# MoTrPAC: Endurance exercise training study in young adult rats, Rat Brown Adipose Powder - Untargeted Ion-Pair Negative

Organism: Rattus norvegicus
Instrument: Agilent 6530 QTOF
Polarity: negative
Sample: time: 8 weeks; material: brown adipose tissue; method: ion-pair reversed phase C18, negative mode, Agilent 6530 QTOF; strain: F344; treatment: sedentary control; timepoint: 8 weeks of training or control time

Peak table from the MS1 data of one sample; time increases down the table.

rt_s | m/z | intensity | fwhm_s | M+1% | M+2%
931 | 1179.630 | 4.0e3 | 4 | 45 | -
932 | 939.230 | 1.5e4 | 7 | 36 | 15
932 | 241.217 | 1.1e4 | 5 | - | -
932 | 1024.208 | 1.0e4 | 6 | 33 | -
932 | 307.264 | 6.6e3 | 6 | 22 | -
932 | 598.334 | 6.4e3 | 8 | - | -
932 | 439.275 | 5.7e3 | 4 | 38 | -
932 | 513.355 | 3.0e3 | 6 | - | -
933 | 1058.592 | 8.8e3 | 4 | 44 | -
933 | 518.286 | 8.4e3 | 5 | 26 | -
933 | 499.280 | 5.7e3 | 5 | 28 | -
933 | 1194.162 | 4.8e3 | 7 | 37 | -
933 | 483.300 | 4.7e3 | 5 | - | -
933 | 1143.570 | 4.0e3 | 4 | 54 | -
933 | 931.617 | 2.9e3 | 5 | 57 | -
933 | 873.573 | 2.9e3 | 4 | - | -
933 | 768.288 | 2.6e3 | 7 | - | -
934 | 691.215 | 1.2e4 | 6 | 30 | -
934 | 776.193 | 8.9e3 | 6 | 31 | -
934 | 861.170 | 6.5e3 | 6 | 31 | -
934 | 946.148 | 4.7e3 | 6 | 41 | -
934 | 1116.103 | 3.4e3 | 5 | - | -
934 | 925.541 | 3.2e3 | 4 | 71 | -
934 | 527.327 | 2.8e3 | 6 | - | -
935 | 470.214 | 8.7e3 | 6 | 26 | -
935 | 538.349 | 8.6e3 | 7 | - | -
935 | 798.565 | 7.2e3 | 6 | 60 | -
935 | 467.239 | 6.5e3 | 5 | 29 | -
935 | 130.944 | 5.1e3 | 36 | - | -
935 | 485.145 | 4.9e3 | 5 | 31 | 51
935 | 782.570 | 4.4e3 | 5 | 66 | -
935 | 824.584 | 4.0e3 | 5 | 62 | -
935 | 1031.125 | 3.8e3 | 6 | - | -
935 | 504.311 | 3.4e3 | 5 | - | -
935 | 796.259 | 2.8e3 | 6 | - | -
936 | 609.351 | 1.1e4 | 6 | 35 | 10
936 | 623.417 | 1.1e4 | 7 | 51 | 15
936 | 606.376 | 5.0e3 | 6 | 33 | -
936 | 737.487 | 5.0e3 | 5 | 35 | -
936 | 708.396 | 2.5e3 | 6 | 44 | -
937 | 631.258 | 8.7e3 | 5 | - | -
937 | 801.216 | 4.6e3 | 5 | - | -
937 | 812.581 | 3.9e3 | 4 | 60 | -
937 | 971.169 | 3.3e3 | 5 | - | -
937 | 358.296 | 3.1e3 | 4 | - | -
937 | 694.327 | 2.7e3 | 6 | - | -
938 | 605.454 | 1.3e4 | 3 | 38 | -
938 | 475.245 | 6.4e3 | 5 | 29 | -
938 | 466.296 | 6.3e3 | 6 | 36 | -
938 | 716.239 | 5.4e3 | 6 | - | -
938 | 886.195 | 3.4e3 | 6 | - | -
938 | 1056.149 | 2.8e3 | 6 | - | -
938 | 520.312 | 2.5e3 | 7 | - | -
939 | 511.305 | 1.4e4 | 6 | 33 | -
939 | 656.314 | 1.0e4 | 6 | 31 | -
939 | 632.256 | 9.7e3 | 7 | 28 | -
939 | 826.270 | 9.4e3 | 6 | 33 | 14
939 | 741.292 | 5.0e3 | 7 | 41 | -
939 | 887.189 | 4.9e3 | 6 | 29 | -
939 | 560.225 | 2.8e3 | 5 | - | -
940 | 547.277 | 1.2e4 | 6 | 29 | -
940 | 241.217 | 1.1e4 | 6 | 21 | -
940 | 717.233 | 8.4e3 | 6 | 25 | -
940 | 802.210 | 6.5e3 | 7 | 29 | -
940 | 911.246 | 6.5e3 | 7 | 41 | -
940 | 774.565 | 5.4e3 | 5 | 69 | -
940 | 996.224 | 5.1e3 | 8 | 35 | -
940 | 1081.201 | 4.1e3 | 6 | 36 | -
940 | 972.165 | 4.0e3 | 6 | 41 | -
940 | 1057.145 | 3.3e3 | 6 | 34 | -
940 | 528.217 | 3.1e3 | 6 | - | -
940 | 800.579 | 2.7e3 | 9 | 55 | -
940 | 1166.177 | 2.6e3 | 8 | 50 | -
941 | 443.239 | 1.1e4 | 6 | 24 | -
941 | 666.432 | 1.1e4 | 5 | 53 | 16
941 | 883.676 | 9.8e3 | 4 | 69 | 25
941 | 449.189 | 9.4e3 | 6 | 19 | -
941 | 461.144 | 8.7e3 | 6 | 27 | 39
941 | 299.260 | 7.7e3 | 6 | 19 | -
941 | 609.524 | 4.9e3 | 6 | 53 | -
941 | 531.191 | 3.5e3 | 5 | - | -
941 | 680.296 | 3.3e3 | 6 | 42 | -
941 | 748.436 | 2.9e3 | 4 | - | -
941 | 534.166 | 2.6e3 | 6 | - | -
942 | 401.899 | 8.5e3 | 24 | - | -
942 | 911.764 | 8.0e3 | 10 | - | -
942 | 996.741 | 6.9e3 | 12 | - | -
942 | 1081.719 | 6.3e3 | 9 | - | -
942 | 316.921 | 5.2e3 | 30 | - | -
942 | 1166.696 | 5.0e3 | 9 | - | -
942 | 651.079 | 2.8e3 | 12 | - | -
942 | 567.344 | 2.5e3 | 10 | - | -
943 | 571.854 | 1.3e4 | 23 | - | -
943 | 741.810 | 1.1e4 | 12 | - | -
943 | 656.832 | 9.9e3 | 23 | - | -
943 | 826.786 | 9.9e3 | 11 | - | -
943 | 416.284 | 5.5e3 | 5 | - | -
943 | 438.298 | 5.4e3 | 5 | 25 | -
943 | 231.944 | 4.2e3 | 31 | - | -
943 | 305.249 | 3.0e3 | 4 | - | -
